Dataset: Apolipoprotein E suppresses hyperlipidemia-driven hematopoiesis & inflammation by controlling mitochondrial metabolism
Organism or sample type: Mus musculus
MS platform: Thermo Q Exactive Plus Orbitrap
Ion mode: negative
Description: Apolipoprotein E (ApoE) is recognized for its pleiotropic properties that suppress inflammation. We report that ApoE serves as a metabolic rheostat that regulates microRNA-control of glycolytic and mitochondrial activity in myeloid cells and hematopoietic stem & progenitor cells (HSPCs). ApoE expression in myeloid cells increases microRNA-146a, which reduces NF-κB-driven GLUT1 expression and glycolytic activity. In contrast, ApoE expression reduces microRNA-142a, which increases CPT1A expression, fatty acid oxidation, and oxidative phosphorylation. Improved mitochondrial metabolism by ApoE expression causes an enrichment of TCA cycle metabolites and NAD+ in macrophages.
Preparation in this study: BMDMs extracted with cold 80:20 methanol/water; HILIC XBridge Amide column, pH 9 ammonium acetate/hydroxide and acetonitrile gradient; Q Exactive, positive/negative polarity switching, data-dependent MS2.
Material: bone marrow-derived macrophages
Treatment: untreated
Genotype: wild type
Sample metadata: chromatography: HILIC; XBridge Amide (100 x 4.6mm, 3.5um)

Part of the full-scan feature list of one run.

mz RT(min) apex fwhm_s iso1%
300.040 6.49 5.5e4 27 -
275.054 6.49 5.2e4 10 -
174.049 6.49 4.9e4 31 -
147.030 6.49 4.5e4 9 -
161.046 6.51 9.4e5 12 -
173.005 6.51 8.7e5 36 -
279.005 6.51 7.5e5 53 -
233.103 6.51 4.4e5 48 -
243.028 6.51 3.3e5 99 -
175.002 6.51 3.1e5 41 -
190.971 6.51 2.5e5 31 -
243.063 6.51 1.9e5 15 -
299.007 6.51 1.1e5 56 -
306.058 6.51 9.1e4 9 -
339.051 6.51 7.5e4 9 -
164.072 6.51 6.3e4 124 -
235.062 6.51 6.0e4 17 -
208.935 6.54 1.1e6 32 -
125.900 6.54 6.7e5 63 -
210.932 6.54 5.0e5 26 -
135.971 6.54 3.8e5 119 -
101.024 6.54 3.1e5 48 -
170.997 6.54 2.5e5 12 -
286.912 6.54 2.0e5 29 -
248.974 6.54 1.8e5 169 -
209.934 6.54 1.6e5 32 -
281.002 6.54 1.5e5 55 -
156.005 6.54 1.5e5 143 -
137.025 6.54 1.2e5 29 -
177.041 6.54 1.0e5 22 -
157.006 6.54 1.0e5 121 -
239.060 6.54 9.3e4 22 -
119.040 6.54 9.2e4 133 -
121.014 6.54 7.4e4 36 -
118.030 6.54 6.7e4 150 -
278.011 6.54 6.2e4 9 -
202.072 6.54 4.5e4 17 -
112.052 6.57 9.7e5 15 5
122.976 6.57 5.8e5 44 -
83.025 6.57 4.5e5 53 -
253.076 6.57 3.7e5 15 -
170.833 6.57 3.3e5 20 -
135.032 6.57 3.1e5 14 -
153.869 6.57 2.7e5 5 -
194.906 6.57 2.5e5 10 -
165.020 6.57 2.2e5 22 -
169.834 6.57 2.1e5 7 -
136.991 6.57 2.1e5 138 -
236.953 6.57 1.9e5 22 -
168.837 6.57 1.8e5 12 -
172.830 6.57 1.5e5 19 -
155.866 6.57 1.3e5 7 -
111.045 6.57 1.0e5 29 -
96.977 6.57 9.4e4 25 -
281.117 6.57 8.9e4 27 -
163.062 6.57 8.4e4 27 -
190.038 6.57 8.3e4 20 -
242.035 6.57 8.2e4 31 -
170.046 6.57 7.5e4 65 -
255.088 6.57 7.2e4 25 -
211.059 6.57 6.5e4 20 -
209.023 6.57 6.2e4 10 -
171.875 6.57 6.2e4 29 -
115.004 6.57 5.5e4 12 -
154.996 6.57 5.3e4 25 -
94.972 6.57 5.3e4 17 -
326.111 6.57 4.4e4 14 -
110.025 6.57 4.3e4 37 -
178.051 6.60 5.2e5 14 11
126.905 6.60 3.3e5 41 -
170.083 6.60 1.7e5 12 -
271.155 6.60 1.6e5 15 -
329.161 6.60 8.0e4 24 -
303.084 6.60 7.7e4 10 -
141.079 6.60 7.5e4 106 -
315.145 6.60 6.9e4 29 -
119.025 6.60 6.5e4 49 -
137.987 6.60 6.2e4 34 -
253.145 6.60 5.6e4 22 -
119.170 6.60 4.3e4 10 -
257.176 6.63 3.2e5 13 -
129.020 6.63 2.7e5 22 -
167.072 6.63 1.7e5 20 -
198.089 6.63 7.2e4 12 -
105.019 6.63 6.4e4 7 -
138.056 6.63 5.1e4 29 -
373.151 6.66 1.5e5 12 -
140.842 6.66 6.9e4 13 -
61.020 6.66 6.2e4 29 -
303.233 6.66 6.0e4 73 -
192.857 6.66 5.1e4 12 -
285.135 6.68 4.4e5 19 15
189.862 6.68 3.5e5 15 -
178.018 6.68 3.4e5 12 -
163.024 6.68 2.1e5 17 -
119.032 6.68 8.1e4 25 -
156.945 6.68 7.6e4 31 -
201.150 6.68 6.5e4 30 -
267.065 6.68 6.2e4 12 -
313.130 6.68 5.1e4 13 -
235.119 6.68 4.8e4 12 -
89.044 6.68 4.6e4 34 -
159.939 6.71 5.1e5 17 -
234.976 6.71 2.9e5 94 -
271.119 6.71 2.4e5 17 -
161.936 6.71 2.1e5 17 -
203.023 6.71 2.0e5 77 -
119.031 6.71 8.7e4 44 -
125.036 6.71 5.6e4 37 -
165.039 6.74 4.7e5 12 -
137.991 6.74 2.9e5 17 -
161.843 6.74 2.3e5 14 -
159.845 6.74 2.3e5 14 -
191.858 6.74 2.2e5 15 -
164.042 6.74 1.8e5 12 -
233.046 6.74 1.7e5 10 -
219.028 6.74 1.2e5 10 -
193.854 6.74 1.1e5 14 -
284.005 6.74 1.1e5 19 -
131.014 6.74 9.6e4 10 -
225.005 6.74 9.4e4 12 -
373.081 6.74 8.5e4 19 -
190.860 6.74 8.4e4 13 -
139.987 6.74 7.6e4 17 -
162.934 6.74 5.8e4 15 -
203.946 6.74 5.6e4 15 -
176.844 6.74 5.0e4 19 -
115.021 6.74 5.0e4 7 -
241.218 6.74 4.7e4 8 -
168.832 6.77 1.0e6 12 -
103.040 6.77 5.6e5 14 -
170.830 6.77 1.5e5 10 -
103.025 6.77 1.5e5 14 -
218.032 6.77 1.2e5 8 -
199.009 6.77 1.1e5 20 -
232.049 6.77 1.1e5 8 -
130.017 6.77 7.0e4 12 -
120.977 6.77 6.2e4 19 -
162.028 6.77 5.4e4 10 -
269.140 6.77 4.3e4 12 -
120.035 6.80 4.5e5 22 -
285.038 6.80 3.0e5 17 -
91.030 6.80 2.2e5 7 -
321.015 6.80 1.6e5 15 -
225.090 6.80 1.5e5 24 -
287.035 6.80 1.0e5 17 -
323.012 6.80 9.8e4 17 -
158.912 6.80 9.4e4 8 -
186.114 6.80 8.6e4 24 -
284.041 6.80 7.9e4 14 -
200.998 6.80 4.0e4 17 -
162.840 6.82 1.1e6 20 -
132.900 6.82 7.8e5 7 -
190.055 6.82 7.8e5 8 -
139.998 6.82 5.6e5 10 -
217.011 6.82 5.3e5 19 -
197.808 6.82 4.6e5 7 -
137.892 6.82 4.6e5 7 -
243.160 6.82 4.0e5 14 13
195.811 6.82 3.8e5 7 -
357.156 6.82 3.8e5 7 18
315.182 6.82 3.6e5 7 -
96.970 6.82 3.5e5 20 -
153.869 6.82 3.4e5 7 -
292.023 6.82 3.3e5 24 -
159.030 6.82 2.9e5 41 -
273.135 6.82 2.4e5 66 -
301.166 6.82 2.2e5 8 -
219.009 6.82 2.2e5 8 -
287.150 6.82 2.1e5 12 -
155.866 6.82 2.0e5 7 -
226.000 6.82 2.0e5 8 -
526.166 6.82 2.0e5 20 -
199.805 6.82 1.8e5 7 -
155.911 6.82 1.8e5 10 -
237.054 6.82 1.6e5 10 -
357.063 6.82 1.5e5 7 -
157.908 6.82 1.4e5 10 -
176.039 6.82 1.4e5 7 -
313.166 6.82 1.3e5 10 -
277.110 6.82 1.3e5 5 -
199.001 6.82 1.2e5 20 -
223.075 6.82 1.1e5 10 -
216.015 6.82 1.1e5 19 -
294.020 6.82 1.1e5 12 -
158.847 6.82 1.0e5 14 -
98.967 6.82 1.0e5 20 -
221.082 6.82 9.9e4 22 -
269.080 6.82 9.5e4 7 -
251.069 6.82 9.4e4 7 -
345.156 6.82 9.4e4 46 -
258.143 6.82 7.6e4 36 -
299.150 6.82 7.5e4 32 -
257.059 6.82 6.7e4 15 -
218.011 6.82 6.4e4 10 -
181.051 6.82 6.1e4 13 -
281.055 6.82 4.8e4 7 -
299.187 6.82 4.8e4 17 -
132.947 6.85 6.1e5 17 -
118.970 6.85 3.4e5 24 -
